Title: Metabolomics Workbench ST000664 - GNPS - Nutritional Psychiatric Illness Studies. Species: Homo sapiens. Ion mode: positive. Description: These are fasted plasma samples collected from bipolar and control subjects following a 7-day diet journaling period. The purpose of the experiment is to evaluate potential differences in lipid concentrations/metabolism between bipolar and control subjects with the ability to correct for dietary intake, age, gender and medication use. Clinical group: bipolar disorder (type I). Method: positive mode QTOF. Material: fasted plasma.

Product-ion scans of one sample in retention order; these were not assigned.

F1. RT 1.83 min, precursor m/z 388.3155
strong (>30%): 59.0631 388.3142
medium (5-30%): 129.0532 371.2273 371.3141
weak (<5%): 55.0596 89.0604 195.0263 340.1125 353.2735

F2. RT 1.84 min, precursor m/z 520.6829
strong (>30%): 184.0726 502.3322
medium (5-30%): 104.1065 124.9979 461.2494 502.3947 503.3510 503.4012 518.3223
weak (<5%): 457.1861

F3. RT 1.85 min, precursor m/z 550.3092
strong (>30%): 119.0843 184.0733 533.2920
medium (5-30%): 133.0660 237.1633 279.1205 309.1317 413.1912 485.2686 515.4197

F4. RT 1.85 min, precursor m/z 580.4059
strong (>30%): 522.3539
medium (5-30%): 184.0730 504.3415 580.4059
weak (<5%): 104.1076

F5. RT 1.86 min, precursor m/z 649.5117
strong (>30%): 649.5103
medium (5-30%): 59.0623
weak (<5%): 133.0886 195.0295 522.3577 545.2164 589.3711 609.9615 632.4321 632.4645

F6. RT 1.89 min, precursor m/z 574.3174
strong (>30%): 557.2918 574.3188
medium (5-30%): 119.0872 184.0741 421.2021 423.2183 556.3877
weak (<5%): 133.0699 195.0315 271.1434

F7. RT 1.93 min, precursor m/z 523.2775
strong (>30%): 184.0737 505.3456
medium (5-30%): 104.1081 105.1106 125.0004 185.0767 340.2910 521.6849
weak (<5%): 59.0629 86.0972

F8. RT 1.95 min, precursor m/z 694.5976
strong (>30%): 579.5283 694.5945
medium (5-30%): 100.1124 577.4717 577.4988 634.4498
weak (<5%): 616.4520 634.4125 636.4019 677.5266

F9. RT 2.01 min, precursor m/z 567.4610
strong (>30%): 59.0619 195.0355 507.2669 514.3898 514.4324 531.4396 532.4509 549.4276 549.4470 550.2897

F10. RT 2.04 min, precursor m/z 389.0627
strong (>30%): 116.9679 195.0358
medium (5-30%): 371.0564
weak (<5%): 114.9535 134.9783 152.9883 329.0085 389.0650

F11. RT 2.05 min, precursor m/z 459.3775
strong (>30%): 59.0629 459.3795
medium (5-30%): 195.0296 338.9542 371.1802
weak (<5%): 100.1155 316.1895 398.9758 442.3400 442.3608

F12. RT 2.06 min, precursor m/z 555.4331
strong (>30%): 184.0833 356.0750 371.1010 372.1114 497.3432 502.3925 510.3446 520.4145
medium (5-30%): 223.0629 224.0634

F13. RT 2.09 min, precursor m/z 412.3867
strong (>30%): 59.0633 100.1119 217.0196 218.0247 232.9834 293.0041 352.0468
medium (5-30%): 149.0229 354.3466 377.3402

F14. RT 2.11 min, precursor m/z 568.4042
strong (>30%): 510.3556
medium (5-30%): 184.0738 492.3448 568.3962
weak (<5%): 59.0624 104.1068 327.2827 374.3035 508.7244 533.4560

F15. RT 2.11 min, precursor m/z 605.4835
strong (>30%): 605.4810
medium (5-30%): 59.0620 195.0381 217.0177 411.0451 443.3326 552.3884 570.4360 587.4058 588.4256

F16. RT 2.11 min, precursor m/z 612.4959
strong (>30%): 559.4650 577.4786 595.4868
medium (5-30%): 279.2309 405.3731 435.3455 463.3772
weak (<5%): 447.3868 477.3906 541.4634

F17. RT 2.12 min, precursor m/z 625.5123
strong (>30%): 510.3620 558.4512 625.5189
medium (5-30%): 59.0642 237.1000 279.2257 280.2384 576.4714 590.4401 590.4874

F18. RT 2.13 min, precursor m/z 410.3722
strong (>30%): 59.0631 149.0230 410.3729
medium (5-30%): 393.2212
weak (<5%): 113.1340 167.0331 261.1526 279.1609 375.2564 393.3260

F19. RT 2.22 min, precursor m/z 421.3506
strong (>30%): 133.0901 239.1492 257.0016 421.3481
medium (5-30%): 89.0603 195.0325 198.9606 256.9641 403.3614 404.3086

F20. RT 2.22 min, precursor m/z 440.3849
strong (>30%): 239.1495 240.1525 241.1523 423.3572 440.3813
medium (5-30%): 89.0600 133.0864 134.0882 177.1105 405.3369

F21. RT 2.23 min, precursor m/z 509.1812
strong (>30%): 509.1865
medium (5-30%): 104.1076 223.0531 453.1091 453.1308
weak (<5%): 86.0984 105.1059 184.0708 215.1426 321.0266

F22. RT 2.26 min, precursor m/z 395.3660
strong (>30%): 195.1231 196.1262 378.3272
medium (5-30%): 89.0613 90.0639 133.0858 134.0897 177.1107
weak (<5%): 151.0955 178.1171

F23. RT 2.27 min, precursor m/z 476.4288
strong (>30%): 100.1131 296.1994 476.4309
medium (5-30%): 295.1936 313.2004 314.2097 356.2224 356.2581 441.3736
weak (<5%): 355.0905

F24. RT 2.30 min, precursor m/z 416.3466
strong (>30%): 296.1992 416.3506
medium (5-30%): 59.0639 295.1937 314.2094 356.2181 399.2531
weak (<5%): 313.2002 399.2088 399.3371

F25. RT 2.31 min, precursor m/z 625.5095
strong (>30%): 625.5068
medium (5-30%): 59.0635 184.0740 280.2336 526.3735 563.3178 563.3291 576.4722 590.4656 608.4641

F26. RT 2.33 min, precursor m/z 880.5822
strong (>30%): 531.2711 548.2971
medium (5-30%): 119.0866 151.0966 333.3026 350.3288 397.1943 880.5887
weak (<5%): 411.1841 820.5720

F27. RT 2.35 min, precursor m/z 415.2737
strong (>30%): 295.1925
medium (5-30%): 313.2012 355.2120 415.2741
weak (<5%): 119.0848 299.2014 301.1390 303.0792 355.2462 373.2361

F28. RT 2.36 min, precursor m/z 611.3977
strong (>30%): 558.4535 576.4704 594.4799
medium (5-30%): 277.2162 278.2208 279.2312 280.2340 295.1967 313.2368 551.4345

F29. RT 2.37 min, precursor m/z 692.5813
strong (>30%): 100.1121 692.5737
medium (5-30%): 498.3634 524.3681 593.4601 632.4059 632.4315 632.4572 634.4584 656.4221

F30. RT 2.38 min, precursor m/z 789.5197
strong (>30%): 195.0358 595.4296 789.5129
medium (5-30%): 116.9687
weak (<5%): 197.0440 729.3712 729.4264 729.4575 771.4301 771.5111

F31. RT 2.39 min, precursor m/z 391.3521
strong (>30%): 59.0630 149.0241 391.3508
medium (5-30%): 116.9698 167.0342 195.0373 196.0385 197.0412 331.0430 356.2817

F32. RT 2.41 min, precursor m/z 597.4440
strong (>30%): 597.4429
medium (5-30%): 561.4777 579.4933
weak (<5%): 279.2316 437.3472 524.3683 543.4811 544.4781 562.4865 580.4892

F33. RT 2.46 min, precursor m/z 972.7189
strong (>30%): 546.3461
medium (5-30%): 487.2723 524.3679 972.7325
weak (<5%): 487.3048 547.3535

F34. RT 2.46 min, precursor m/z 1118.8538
strong (>30%): 524.3688 546.3498
medium (5-30%): 525.3730
weak (<5%): 184.0737 487.2781 506.3548 526.3718

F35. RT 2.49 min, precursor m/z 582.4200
strong (>30%): 524.3690
medium (5-30%): 184.0730 506.3572 582.4208
weak (<5%): 104.1081

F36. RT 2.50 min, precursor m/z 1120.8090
strong (>30%): 546.3500 1120.8075
medium (5-30%): 487.2802 524.3663 525.3713 526.3760 547.3528
weak (<5%): 548.3586 548.3794

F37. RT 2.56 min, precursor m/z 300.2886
strong (>30%): 300.2871
medium (5-30%): 130.9401 187.0027 218.0199 259.0632 283.1554 283.1840 283.2591
weak (<5%): 89.0575 195.0279

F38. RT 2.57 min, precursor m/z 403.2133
strong (>30%): 403.2113
medium (5-30%): 319.2577 343.2009
weak (<5%): 133.1022 135.1092 217.0310 298.9877 342.9783 385.3034 386.1848

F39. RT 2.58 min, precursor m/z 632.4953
strong (>30%): 632.5010
medium (5-30%): 59.0627 100.1126 281.2495 533.2775 533.3436 597.4326 617.4805
weak (<5%): 195.0360 327.2290

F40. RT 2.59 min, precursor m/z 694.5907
strong (>30%): 694.5953
medium (5-30%): 100.1132 579.5307 634.4373
weak (<5%): 279.2339 411.0400 412.0446 577.4854 633.4418 677.3994

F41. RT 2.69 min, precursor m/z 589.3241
strong (>30%): 589.3234
medium (5-30%): 59.0630
weak (<5%): 201.0448 395.0726 425.1736 531.2729 572.4283

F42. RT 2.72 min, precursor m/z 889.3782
strong (>30%): 253.0883
medium (5-30%): 59.0632 195.0356 695.3593 889.3728
weak (<5%): 116.9683 252.2936 831.3519

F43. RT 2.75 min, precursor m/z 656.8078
strong (>30%): 583.2444 639.3071
medium (5-30%): 526.1851 527.1824 581.2416 582.2449 584.2519 637.3027 638.3029 640.3071

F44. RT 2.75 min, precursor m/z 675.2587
strong (>30%): 675.2563
medium (5-30%): 267.1240 323.1865 472.2434 490.2520 528.2966 546.3107 602.3676
weak (<5%): 324.1872 545.3080

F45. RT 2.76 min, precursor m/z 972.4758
strong (>30%): 637.3023
medium (5-30%): 581.2394 654.3266 972.4756
weak (<5%): 525.1767 638.2971

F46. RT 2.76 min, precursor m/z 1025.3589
strong (>30%): 195.0341 371.0533 389.0673 637.3016
medium (5-30%): 389.1037 525.1696 581.2358 637.2780 695.3399 965.6548

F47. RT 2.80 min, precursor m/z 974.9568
strong (>30%): 637.2899 637.3169 638.3118 654.3262 659.2895 662.3705 974.9459
medium (5-30%): 643.3014 643.3651 659.3127

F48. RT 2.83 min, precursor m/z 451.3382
strong (>30%): 451.3409
medium (5-30%): 120.9685 369.2356 377.1949
weak (<5%): 59.0626 212.2234 390.9815 391.2299 433.3654 434.2577

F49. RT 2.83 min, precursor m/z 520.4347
strong (>30%): 467.3950 503.4067 520.4354
medium (5-30%): 184.0711 239.1561 251.2062 279.2356 295.1943 304.2238 485.4084

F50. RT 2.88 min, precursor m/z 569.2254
strong (>30%): 569.2278
medium (5-30%): 238.9989 448.9886 534.4576
weak (<5%): 319.2262 498.4458 509.0178 511.3949 516.4488 552.4571

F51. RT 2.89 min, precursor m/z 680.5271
strong (>30%): 607.3917 663.4524
medium (5-30%): 313.2733 314.2769 331.2889 332.2865 349.3123 439.2032 495.2615 551.3243

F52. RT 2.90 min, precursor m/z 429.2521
strong (>30%): 295.1948 429.2533
medium (5-30%): 313.2039 369.2274 371.0545 383.3296
weak (<5%): 195.0368 234.9938 329.0105 371.0383

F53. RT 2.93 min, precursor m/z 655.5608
strong (>30%): 582.2399 638.3046 655.5560
medium (5-30%): 59.0628 526.1798 581.2389
weak (<5%): 337.0251 393.0893 525.1770 619.4339

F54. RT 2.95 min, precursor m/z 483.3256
strong (>30%): 483.3264
medium (5-30%): 59.0637 177.1133 195.0417 283.1781 284.1854 466.3694
weak (<5%): 89.0644 116.9630 423.2476

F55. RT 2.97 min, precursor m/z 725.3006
strong (>30%): 195.0360 725.2964
medium (5-30%): 116.9689 427.0103 621.0375
weak (<5%): 134.9743 195.0627 603.0241 620.9995 663.4924

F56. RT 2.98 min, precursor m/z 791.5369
strong (>30%): 195.0356 597.4481
medium (5-30%): 597.3073
weak (<5%): 116.9686 595.5638 731.3898 731.4208 773.4579 773.4828 773.5659

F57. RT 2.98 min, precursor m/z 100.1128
strong (>30%): 55.0574 83.0874 100.1143
weak (<5%): 53.0409

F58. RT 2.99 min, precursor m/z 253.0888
strong (>30%): 59.0629 116.9682 195.0351
medium (5-30%): 134.9775 253.0880
weak (<5%): 88.9382 114.9524 152.9897

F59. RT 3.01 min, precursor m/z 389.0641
strong (>30%): 116.9681 195.0359
medium (5-30%): 371.0535 389.0622
weak (<5%): 134.9784 152.9883 329.0066

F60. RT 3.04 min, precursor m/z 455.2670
strong (>30%): 321.2103 455.2668
medium (5-30%): 339.2240 395.2436
weak (<5%): 149.0270 195.0361 232.9811 283.1747 335.2225 395.2695

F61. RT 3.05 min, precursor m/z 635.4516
strong (>30%): 635.4562
medium (5-30%): 59.0625 355.2166
weak (<5%): 355.2399 426.0832 515.3693 553.2461 599.4540 617.4799 618.4218

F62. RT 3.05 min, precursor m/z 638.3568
strong (>30%): 195.0347 253.0889 638.3579
medium (5-30%): 59.0626 100.1114 444.3874 539.2562 582.2428 603.4951 621.4975

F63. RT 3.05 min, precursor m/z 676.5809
strong (>30%): 100.1116 616.1700 616.4266 676.5875
medium (5-30%): 184.0739 598.4438 614.4238 640.4358 640.4661 641.4755

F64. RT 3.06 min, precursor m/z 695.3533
strong (>30%): 635.4539 695.3559
medium (5-30%): 59.0629 355.2220 580.5298 635.2265
weak (<5%): 553.2333 635.2559 635.3766 636.4472

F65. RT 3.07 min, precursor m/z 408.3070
strong (>30%): 221.1745 250.1776 266.1716 408.3061
medium (5-30%): 81.0194 164.1048 178.1211 206.1518 362.3045 406.2891

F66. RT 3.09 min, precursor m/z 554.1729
strong (>30%): 355.0691 371.0999
medium (5-30%): 207.0346 223.0621 266.9981 281.0484 297.0830 537.1468 554.1765
weak (<5%): 341.0130

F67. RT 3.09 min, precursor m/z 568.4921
strong (>30%): 533.4499 551.4638
medium (5-30%): 279.2293 497.4317 515.4399
weak (<5%): 265.2066 363.3330 417.3737 469.4530 505.4554

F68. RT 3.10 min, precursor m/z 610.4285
strong (>30%): 151.0757 417.3709 610.4252
medium (5-30%): 482.3756 557.3801 575.4664 593.4061 593.4722
weak (<5%): 175.0736 441.3717

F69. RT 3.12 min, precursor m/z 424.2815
strong (>30%): 237.1509 424.2809
medium (5-30%): 149.0204 239.1415 266.1510 407.3429 422.2555
weak (<5%): 96.9936 282.1557 364.1835

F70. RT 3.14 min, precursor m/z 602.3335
strong (>30%): 221.1750 250.1756 408.3062 602.3337
medium (5-30%): 217.0182 266.1714 362.2989 406.2888
weak (<5%): 81.0189 220.1756

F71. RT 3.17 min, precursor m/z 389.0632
strong (>30%): 195.0359
medium (5-30%): 116.9684 371.0510 389.0642
weak (<5%): 134.9790 152.9901 329.0038

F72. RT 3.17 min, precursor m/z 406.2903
strong (>30%): 281.0535 283.2634 297.2808 346.0235 389.3126 406.2891
medium (5-30%): 248.1731 266.1810 389.3248 389.3390

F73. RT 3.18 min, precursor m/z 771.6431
strong (>30%): 195.0358 577.4142
medium (5-30%): 116.9672 244.1848 415.2072 711.3000 711.3894 753.5140 771.6461
weak (<5%): 711.3502

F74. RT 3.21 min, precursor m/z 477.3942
strong (>30%): 195.0350
medium (5-30%): 59.0620 116.9691 373.2969 395.2363 395.2868 399.3236 423.3613 459.3690
weak (<5%): 417.1303

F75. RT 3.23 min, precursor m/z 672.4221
strong (>30%): 573.3145 672.4233
medium (5-30%): 100.1118 161.1316 195.0362 459.2766 637.1763
weak (<5%): 439.2520 547.0135 559.0531

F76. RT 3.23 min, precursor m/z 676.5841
strong (>30%): 676.5845
medium (5-30%): 100.1135 559.4585 616.1708 616.2007 616.4124 616.4354
weak (<5%): 482.4049 618.4819 659.5155

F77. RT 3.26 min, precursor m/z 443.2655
strong (>30%): 309.2097 323.2243 383.2477 443.2650
medium (5-30%): 327.2192 341.2333
weak (<5%): 322.1893 324.2287 401.2536

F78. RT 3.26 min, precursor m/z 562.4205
strong (>30%): 217.0172 562.4212
medium (5-30%): 218.0209 545.3018
weak (<5%): 104.1084 133.1014 184.0717 368.2884 443.2643 544.4826

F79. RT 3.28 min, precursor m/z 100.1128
strong (>30%): 55.0570 83.0870 100.1134
medium (5-30%): 53.0421
weak (<5%): 59.0621

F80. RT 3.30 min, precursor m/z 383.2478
strong (>30%): 323.2247
medium (5-30%): 341.2366
weak (<5%): 309.2028 324.2376 365.3190

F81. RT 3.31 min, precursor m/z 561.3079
strong (>30%): 217.0160
medium (5-30%): 561.3124
weak (<5%): 367.2750 443.2590 499.5862 501.2943 503.2857 543.4233

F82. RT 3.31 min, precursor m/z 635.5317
strong (>30%): 635.5286
medium (5-30%): 59.0628 329.2421 355.2149
weak (<5%): 195.0411 337.2179 517.2448 517.2736 575.2930 618.4130

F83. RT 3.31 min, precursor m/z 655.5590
strong (>30%): 638.3065 655.5554
medium (5-30%): 59.0631 526.1796 581.2416 582.2397
weak (<5%): 394.0898 595.4002 597.4557 653.4518

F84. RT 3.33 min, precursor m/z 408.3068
strong (>30%): 221.1750 250.1776 408.3073
medium (5-30%): 81.0198 164.1047 178.1203 206.1510 220.1654 266.1727 362.3023

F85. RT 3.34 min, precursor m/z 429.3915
strong (>30%): 195.0352 371.0523 383.3298
medium (5-30%): 295.1953 369.2688 371.0908 385.2839 394.3930 412.3077 412.3814

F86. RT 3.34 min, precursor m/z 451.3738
strong (>30%): 416.3444 451.3709
medium (5-30%): 342.3120 433.3467
weak (<5%): 59.0625 195.0349 341.3013 341.3178 434.3438 434.3629

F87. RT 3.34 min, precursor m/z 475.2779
strong (>30%): 475.2754
medium (5-30%): 148.9985 195.0331 327.2818 339.8839 419.2321
weak (<5%): 88.0772 307.1127 338.2000 363.1663

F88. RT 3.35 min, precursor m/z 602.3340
strong (>30%): 217.0190 221.1752 250.1767 408.3071 602.3340
medium (5-30%): 220.1669 266.1729 294.1715 362.3034 482.2213

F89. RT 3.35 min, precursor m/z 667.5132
strong (>30%): 667.5109
medium (5-30%): 309.2079 323.2234 341.2213 383.2615 473.2859 473.3619 607.4728 632.4951
weak (<5%): 195.0407

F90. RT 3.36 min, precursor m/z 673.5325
strong (>30%): 195.0331 329.2416 574.4014 613.3984 637.3769 673.5305
medium (5-30%): 328.2001 574.2605 635.3983 637.4138

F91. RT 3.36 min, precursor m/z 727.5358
strong (>30%): 667.5198
medium (5-30%): 309.2060 323.2222 383.2455 443.2624 443.2906 607.5082 667.5612 727.5357
weak (<5%): 341.2422

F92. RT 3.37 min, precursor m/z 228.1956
strong (>30%): 95.0859 175.1484 193.1579 228.1929
medium (5-30%): 55.0573 67.0563 81.0716 83.0873 109.1015 211.1706

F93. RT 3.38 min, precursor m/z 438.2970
strong (>30%): 169.0253 421.2672
medium (5-30%): 113.0001 438.2915
weak (<5%): 133.0850 195.1207 239.1469 253.2571 403.3544 421.3587

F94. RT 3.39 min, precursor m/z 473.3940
strong (>30%): 88.0766 473.3903
medium (5-30%): 195.0337 237.0825 279.0909
weak (<5%): 59.0632 70.0679 116.9702 228.1899 244.1996

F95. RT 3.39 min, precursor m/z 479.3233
strong (>30%): 59.0631
weak (<5%): 195.0356 195.0470

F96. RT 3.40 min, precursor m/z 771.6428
strong (>30%): 193.1553 195.0361 228.1961 244.1888 771.6387
medium (5-30%): 163.1476 211.1697 577.4019 711.2933 711.3972

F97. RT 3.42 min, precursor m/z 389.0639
strong (>30%): 195.0357
medium (5-30%): 116.9680 371.0528 389.0650
weak (<5%): 134.9776 152.9884 329.0051

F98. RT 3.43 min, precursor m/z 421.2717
strong (>30%): 169.0254 338.9631 421.2674
medium (5-30%): 113.0011 198.9550 212.9651 257.0052 275.0146 300.9949 403.3609

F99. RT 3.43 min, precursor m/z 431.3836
strong (>30%): 195.0345 237.0793
medium (5-30%): 116.9684 228.2070 371.0532 431.3781
weak (<5%): 134.9810 237.1095 244.2464 413.3191

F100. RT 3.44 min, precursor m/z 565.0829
strong (>30%): 371.0498
medium (5-30%): 195.0357 310.9966 329.0053
weak (<5%): 116.9700 159.0131 210.9064 268.9448 353.0463 565.0797
